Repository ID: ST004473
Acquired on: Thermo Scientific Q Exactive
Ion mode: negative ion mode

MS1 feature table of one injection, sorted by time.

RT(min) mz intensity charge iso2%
1.04 114.936 2.0e5 - -
1.08 114.936 2.2e5 - -
1.09 115.007 3.6e5 - -
1.17 179.038 8.6e5 - -
1.32 115.007 3.4e5 - -
1.46 179.038 7.0e5 - -
1.48 122.025 2.1e5 - -
1.50 115.007 3.7e5 - -
1.62 115.007 3.0e5 - -
1.65 179.038 6.3e5 - -
1.66 115.007 3.0e5 - -
1.68 179.038 6.2e5 - -
1.71 179.038 5.8e5 - -
1.75 179.038 6.2e5 - -
1.86 106.041 3.4e5 - -
1.86 498.931 2.0e5 - -
1.87 100.946 9.0e5 - -
1.87 273.127 5.9e5 2 -
1.88 649.126 7.6e5 1 -
1.88 509.331 2.9e5 1 -
1.88 259.112 2.1e5 2 -
1.91 305.049 2.1e5 - -
1.92 240.914 1.5e6 - -
1.92 489.278 8.0e5 - -
1.92 179.038 6.9e5 - -
1.92 321.211 3.8e5 - -
1.92 484.306 2.5e5 1 -
1.92 293.180 1.3e6 1 -
1.92 239.997 5.3e5 - -
1.92 465.305 3.4e5 - -
1.93 266.152 1.1e6 - -
1.93 243.032 4.4e5 1 -
1.93 475.289 2.7e5 1 -
1.93 212.002 2.6e5 - -
1.93 337.206 2.6e5 - -
1.95 267.144 4.1e5 1 -
1.95 279.164 4.1e5 - -
1.95 459.231 2.2e5 - -
1.95 332.174 9.0e5 2 -
1.95 309.175 8.6e5 1 -
1.95 353.200 5.0e5 - -
1.95 353.216 3.1e5 1 -
1.95 490.281 2.6e5 - -
1.96 387.185 4.1e5 1 -
1.96 401.201 2.4e5 - -
1.96 328.184 2.2e5 - -
1.97 172.991 9.8e5 1 6
1.97 281.060 2.1e5 - -
1.97 474.286 1.6e6 - -
1.97 417.211 6.4e5 - -
1.97 341.196 6.4e5 - -
1.97 373.169 3.4e5 - -
1.97 397.227 2.4e5 - -
1.98 242.911 1.0e6 - -
1.99 314.168 2.3e5 - -
1.99 253.966 1.3e6 - -
1.99 249.150 8.3e5 - -
1.99 483.170 6.4e5 1 -
1.99 504.946 4.8e5 1 64
1.99 315.137 4.2e5 - -
1.99 323.169 4.2e5 1 -
1.99 535.284 4.1e5 1 -
1.99 337.185 2.5e5 1 -
1.99 369.136 2.2e5 - -
1.99 183.011 2.1e5 - -
1.99 283.138 2.1e5 - -
2.00 250.145 5.4e5 - -
2.00 385.131 5.0e5 1 -
2.00 235.098 3.2e5 - -
2.00 210.041 2.2e5 - -
2.01 263.165 2.6e5 1 -
2.02 254.468 2.2e5 - -
2.03 314.975 7.6e5 - -
2.03 841.503 3.7e5 1 20
2.03 309.154 3.4e5 - -
2.03 308.120 3.1e5 2 -
2.03 316.135 2.9e5 2 -
2.03 291.201 2.1e5 - -
2.03 261.150 2.0e5 - -
2.03 322.178 2.0e5 - -
2.03 307.159 4.2e5 - -
2.04 296.120 2.0e5 2 -
2.05 226.916 1.7e6 1 19
2.05 321.175 1.1e6 - -
2.05 221.046 4.1e5 - -
2.05 275.169 3.2e5 - -
2.05 230.013 3.7e5 - -
2.05 316.117 3.2e5 - -
2.05 182.010 2.2e5 - -
2.05 297.128 2.0e5 - -
2.06 300.081 2.1e5 - -
2.07 223.134 6.9e5 1 -
2.07 106.041 6.1e5 - -
2.07 193.087 5.1e5 1 -
2.07 195.030 4.5e5 - -
2.07 277.185 3.8e5 1 -
2.07 216.034 2.2e5 - -
2.07 284.086 2.1e5 - -
2.08 299.078 1.4e6 - -
2.08 397.333 1.1e6 1 -
2.08 235.062 2.1e5 - -
2.09 292.623 1.5e6 2 -
2.09 283.083 1.5e6 - -
2.09 432.222 1.0e6 1 -
2.09 291.615 6.3e5 2 -
2.09 299.095 2.6e5 - -
2.10 286.623 1.5e6 2 -
2.10 293.631 9.0e5 2 -
2.10 285.615 7.0e5 2 -
2.10 551.268 3.8e5 1 -
2.10 453.395 2.1e5 - -
2.12 169.014 4.3e5 - -
2.12 207.066 3.6e5 - -
2.13 193.051 1.2e6 1 -
2.13 262.096 4.8e5 2 -
2.13 203.002 2.4e5 - -
2.13 83.025 2.0e5 - -
2.13 278.607 9.0e5 2 -
2.13 280.622 8.1e5 2 -
2.13 411.348 5.1e5 1 -
2.13 361.151 2.7e5 - -
2.13 280.613 2.5e5 2 -
2.13 121.066 2.3e5 - -
2.14 553.284 3.2e5 1 -
2.14 511.183 2.6e5 - -
2.14 179.035 1.2e6 - -
2.15 313.275 2.5e5 - -
2.15 256.085 2.0e5 - -
2.15 207.012 5.2e5 - -
2.16 474.302 3.0e5 - -
2.17 249.083 7.8e5 - -
2.17 483.152 4.8e5 - -
2.17 242.070 3.4e5 - -
2.18 257.213 5.2e5 - -
2.18 300.620 2.9e5 - -
2.18 285.244 2.6e5 - -
2.19 369.301 1.4e6 1 -
2.19 239.129 8.7e5 - -
2.19 817.502 8.4e5 1 -
2.19 247.072 5.6e5 2 -
2.19 450.302 4.7e5 1 -
2.19 428.285 2.1e5 - -
2.19 234.065 8.2e5 2 -
2.19 793.503 7.3e5 - -
2.19 285.062 4.8e5 - -
2.19 349.151 2.8e5 - -
2.19 279.160 2.4e5 - -
2.19 372.221 2.2e5 - -
2.20 428.318 5.6e5 - -
2.20 172.025 2.6e5 - -
2.20 163.487 2.2e5 - -
2.20 493.426 2.2e5 - -
2.20 269.132 2.4e5 - -
2.21 465.431 5.9e5 1 -
2.21 271.228 9.7e5 1 -
2.21 137.024 6.7e5 - -
2.21 440.318 3.3e5 - -
2.21 342.237 2.9e5 - -
2.22 291.160 3.3e5 - -
2.22 551.468 2.7e5 - -
2.22 432.339 2.0e5 - -
2.22 442.325 1.9e5 - -
2.22 795.518 7.3e5 1 -
2.22 426.302 6.5e5 - -
2.22 437.400 4.7e5 - -
2.22 213.012 4.5e5 - -
2.22 367.349 4.4e5 - -
2.22 479.411 4.1e5 - -
2.22 379.358 3.5e5 - -
2.22 465.395 3.5e5 - -
2.22 381.374 2.5e5 - -
2.22 393.374 2.5e5 - -
2.22 425.218 1.9e5 - -
2.23 399.275 1.4e6 1 -
2.23 416.317 7.0e5 - -
2.23 394.333 5.0e5 - -
2.23 473.165 5.0e5 - -
2.23 181.087 4.8e5 - -
2.23 414.305 4.0e5 - -
2.23 285.135 2.6e5 - -
2.23 497.421 2.5e5 - -
2.23 326.315 2.4e5 - -
2.23 195.139 2.2e5 - -
2.23 453.286 2.0e5 - -
2.23 327.464 5.9e5 - -
2.23 794.506 4.1e5 - -
2.23 767.487 3.7e5 1 -
2.23 409.237 3.3e5 - -
2.23 693.583 2.7e5 - -
2.23 360.300 2.7e5 - -
2.23 309.135 2.5e5 - -
2.23 124.991 2.3e5 - -
2.23 82.954 2.2e5 - -
2.23 537.380 1.9e5 - -
2.24 327.004 7.3e5 - -
2.24 451.380 7.2e5 1 -
2.24 743.487 6.7e5 - -
2.24 328.429 5.3e5 - -
2.24 515.305 5.1e5 - -
2.24 797.533 4.5e5 1 -
